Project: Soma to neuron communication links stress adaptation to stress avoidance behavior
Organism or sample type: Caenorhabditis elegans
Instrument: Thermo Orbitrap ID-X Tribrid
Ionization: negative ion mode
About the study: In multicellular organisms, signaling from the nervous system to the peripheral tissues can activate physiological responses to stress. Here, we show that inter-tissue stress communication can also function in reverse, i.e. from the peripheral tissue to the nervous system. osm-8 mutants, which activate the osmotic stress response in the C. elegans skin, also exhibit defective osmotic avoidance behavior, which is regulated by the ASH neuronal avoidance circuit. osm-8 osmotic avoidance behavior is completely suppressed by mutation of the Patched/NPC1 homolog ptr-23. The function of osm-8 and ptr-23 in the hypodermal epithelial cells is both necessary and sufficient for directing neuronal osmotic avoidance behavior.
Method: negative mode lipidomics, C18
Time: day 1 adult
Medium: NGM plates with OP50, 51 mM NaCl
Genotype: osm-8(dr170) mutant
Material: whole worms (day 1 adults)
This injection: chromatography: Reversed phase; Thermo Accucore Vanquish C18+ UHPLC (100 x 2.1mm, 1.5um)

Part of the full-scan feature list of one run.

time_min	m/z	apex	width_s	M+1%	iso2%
14.65	830.627	6.1e4	6	-	-
14.65	397.295	4.7e4	35	-	-
14.65	448.227	3.8e4	40	-	-
14.67	409.332	4.9e4	24	-	-
14.67	295.155	4.1e4	17	-	-
14.70	731.570	1.4e5	9	-	-
14.70	577.286	5.5e4	100	-	-
14.70	284.122	5.4e4	56	-	-
14.70	420.232	5.2e4	99	-	-
14.70	489.307	5.1e4	14	-	-
14.70	327.108	4.3e4	14	-	-
14.70	587.307	4.3e4	29	-	-
14.70	557.333	4.0e4	9	-	-
14.70	294.179	4.0e4	12	-	-
14.70	393.176	3.8e4	20	-	-
14.70	914.609	3.8e4	11	-	-
14.70	425.218	3.5e4	26	-	-
14.72	801.528	1.5e5	12	51	-
14.72	341.197	1.1e5	164	-	-
14.72	745.548	8.4e4	8	-	-
14.72	325.275	6.2e4	216	-	-
14.72	339.254	6.1e4	61	-	-
14.72	395.316	5.2e4	27	-	-
14.72	577.323	5.2e4	30	-	-
14.72	471.296	5.1e4	85	-	-
14.72	520.284	5.0e4	11	-	-
14.72	559.348	4.5e4	43	-	-
14.72	455.374	4.2e4	29	-	-
14.72	483.332	4.0e4	43	-	-
14.72	477.306	4.0e4	27	-	-
14.72	381.301	3.7e4	17	-	-
14.72	453.322	3.7e4	17	-	-
14.75	361.223	1.3e5	114	-	-
14.75	844.606	1.1e5	11	61	-
14.75	383.244	9.4e4	46	-	-
14.75	501.270	8.8e4	72	-	-
14.75	780.554	8.7e4	15	56	-
14.75	920.637	7.1e4	8	-	-
14.75	415.270	7.0e4	64	-	-
14.75	476.258	5.6e4	53	-	-
14.75	445.280	5.5e4	102	-	-
14.75	389.145	5.4e4	41	-	-
14.75	499.291	5.1e4	15	-	-
14.75	589.286	4.9e4	27	-	-
14.75	467.374	4.8e4	18	-	-
14.75	425.291	4.7e4	79	-	-
14.75	483.369	4.6e4	15	-	-
14.75	253.181	4.6e4	78	-	-
14.75	405.249	4.6e4	18	-	-
14.75	575.270	4.5e4	27	-	-
14.75	402.221	4.3e4	68	-	-
14.75	281.103	4.2e4	68	-	-
14.75	527.322	3.7e4	17	-	-
14.75	485.312	3.7e4	24	-	-
14.77	610.541	2.1e5	8	36	-
14.77	311.259	8.6e4	24	-	-
14.77	297.207	7.8e4	20	-	-
14.77	834.578	6.9e4	11	72	-
14.77	462.242	5.6e4	33	-	-
14.77	261.171	5.1e4	15	-	-
14.77	309.134	4.9e4	32	-	-
14.77	589.359	4.7e4	14	-	-
14.77	563.307	4.3e4	34	-	-
14.77	637.504	4.0e4	9	-	-
14.77	474.242	4.0e4	14	-	-
14.77	381.191	3.8e4	17	-	-
14.77	607.333	3.6e4	12	-	-
14.80	861.597	1.6e5	12	52	-
14.80	725.536	1.1e5	14	-	-
14.80	573.291	5.1e4	30	-	-
14.80	323.150	4.4e4	35	-	-
14.80	281.176	4.0e4	32	-	-
14.80	455.301	4.0e4	30	-	-
14.82	687.520	1.0e5	15	-	-
14.82	1022.627	8.1e4	12	-	-
14.82	740.559	7.9e4	9	-	-
14.85	688.527	2.0e5	8	-	-
14.85	682.599	4.0e4	6	-	-
14.87	796.546	9.7e4	9	44	-
14.87	953.679	9.4e4	8	-	-
14.87	481.229	4.7e4	29	-	-
14.87	549.255	4.1e4	20	-	-
14.87	561.255	3.9e4	26	-	-
14.90	704.523	1.2e5	8	49	-
14.90	739.547	7.4e4	20	-	-
14.90	494.224	4.5e4	17	-	-
14.90	640.552	4.1e4	9	-	-
14.90	551.307	3.8e4	15	-	-
14.92	812.579	1.0e5	12	49	-
14.92	674.512	7.8e4	6	-	-
14.92	317.977	4.4e4	27	-	-
14.92	452.177	3.8e4	15	-	-
14.95	812.541	2.3e5	12	54	-
14.95	713.557	2.1e5	6	-	-
14.95	870.583	1.2e5	9	59	-
14.95	874.556	8.8e4	5	-	-
14.95	894.544	5.9e4	8	-	-
14.95	454.193	3.6e4	20	-	-
14.98	598.516	1.7e5	8	37	-
14.98	816.575	1.6e5	11	42	-
14.98	695.503	8.4e4	8	-	-
14.98	858.582	5.4e4	6	-	-
14.98	470.188	4.0e4	18	-	-
15.00	808.546	1.4e5	9	46	-
15.00	820.606	8.4e4	8	-	-
15.03	738.544	1.6e5	20	-	-
15.03	436.182	4.5e4	15	-	-
15.03	479.213	4.2e4	14	-	-
15.03	331.213	3.6e4	24	-	-
15.05	850.557	1.2e5	9	44	-
15.05	672.578	9.8e4	8	-	-
15.08	748.385	1.3e5	8	-	-
15.08	675.520	1.2e5	18	-	-
15.08	899.646	8.2e4	9	46	-
15.08	834.560	6.7e4	9	-	-
15.08	305.023	5.8e4	21	-	-
15.08	389.145	3.8e4	15	-	-
15.10	784.585	1.4e5	9	49	-
15.10	782.531	8.2e4	6	-	-
15.10	325.311	5.3e4	105	-	-
15.10	301.217	5.0e4	192	-	-
15.10	966.640	4.8e4	6	-	-
15.10	321.192	4.8e4	143	-	-
15.13	365.267	1.0e5	82	-	-
15.18	832.546	1.7e5	8	53	-
15.20	718.583	2.2e5	8	37	-
15.20	822.561	1.3e5	6	-	-
15.20	780.554	1.0e5	6	-	-
15.23	637.505	1.3e5	9	-	-
15.23	676.527	9.3e4	9	-	-
15.23	376.169	6.2e4	46	-	-
15.23	416.200	5.0e4	87	-	-
15.25	814.596	1.4e5	9	-	-
15.25	764.559	1.1e5	8	-	-
15.25	369.192	1.0e5	84	-	-
15.25	493.265	9.7e4	29	-	-
15.25	443.192	8.8e4	29	-	-
15.25	353.306	6.3e4	41	-	-
15.25	515.322	6.2e4	78	-	-
15.25	469.244	6.0e4	12	-	-
15.25	802.593	5.9e4	18	-	-
15.25	399.311	5.4e4	12	-	-
15.25	589.323	5.4e4	73	-	-
15.25	589.286	5.2e4	23	-	-
15.25	818.518	5.0e4	6	-	-
15.25	563.271	4.9e4	35	-	-
15.25	345.119	4.7e4	38	-	-
15.25	297.097	4.5e4	29	-	-
15.25	557.297	4.4e4	14	-	-
15.25	433.280	4.0e4	15	-	-
15.25	589.359	3.8e4	12	-	-
15.25	439.379	3.5e4	15	-	-
15.28	833.610	1.2e5	6	46	-
15.28	447.260	8.6e4	23	-	-
15.28	335.171	8.1e4	312	-	-
15.28	491.286	7.9e4	12	-	-
15.28	388.205	7.4e4	27	-	-
15.28	316.148	7.0e4	419	-	-
15.28	353.197	6.7e4	29	-	-
15.28	789.528	6.7e4	11	-	-
15.28	499.255	6.1e4	103	-	-
15.28	358.195	5.5e4	134	-	-
15.28	376.205	5.2e4	27	-	-
15.28	575.344	5.0e4	61	-	-
15.28	258.143	5.0e4	32	-	-
15.28	605.318	4.7e4	30	-	-
15.28	362.190	4.7e4	32	-	-
15.28	439.306	4.4e4	9	-	-
15.28	294.179	4.3e4	33	-	-
15.28	459.187	4.3e4	68	-	-
15.28	427.343	4.3e4	88	-	-
15.28	466.310	4.2e4	20	-	-
15.28	435.187	4.1e4	55	-	-
15.28	415.161	4.0e4	81	-	-
15.28	1011.659	3.9e4	12	-	-
15.28	288.117	3.8e4	41	-	-
15.28	647.328	3.7e4	30	-	-
15.31	770.613	2.1e5	8	49	-
15.31	820.606	9.8e4	6	54	-
15.31	850.629	9.6e4	14	65	-
15.31	1488.098	9.3e4	6	-	-
15.31	515.286	8.7e4	26	-	-
15.31	393.213	8.5e4	27	-	-
15.31	487.218	7.6e4	32	-	-
15.31	397.259	6.9e4	21	-	-
15.31	806.591	6.4e4	8	-	-
15.31	519.317	6.3e4	107	-	-
15.31	404.200	5.7e4	117	-	-
15.31	270.215	5.5e4	35	-	-
15.31	455.301	5.4e4	17	-	-
15.31	286.138	5.4e4	26	-	-
15.31	369.228	5.4e4	122	-	-
15.31	395.316	5.3e4	24	-	-
15.31	427.270	5.3e4	172	-	-
15.31	397.296	5.3e4	55	-	-
15.31	300.153	5.2e4	161	-	-
15.31	485.275	5.1e4	26	-	-
15.31	416.237	5.0e4	82	-	-
15.31	543.317	5.0e4	27	-	-
15.31	455.374	4.9e4	24	-	-
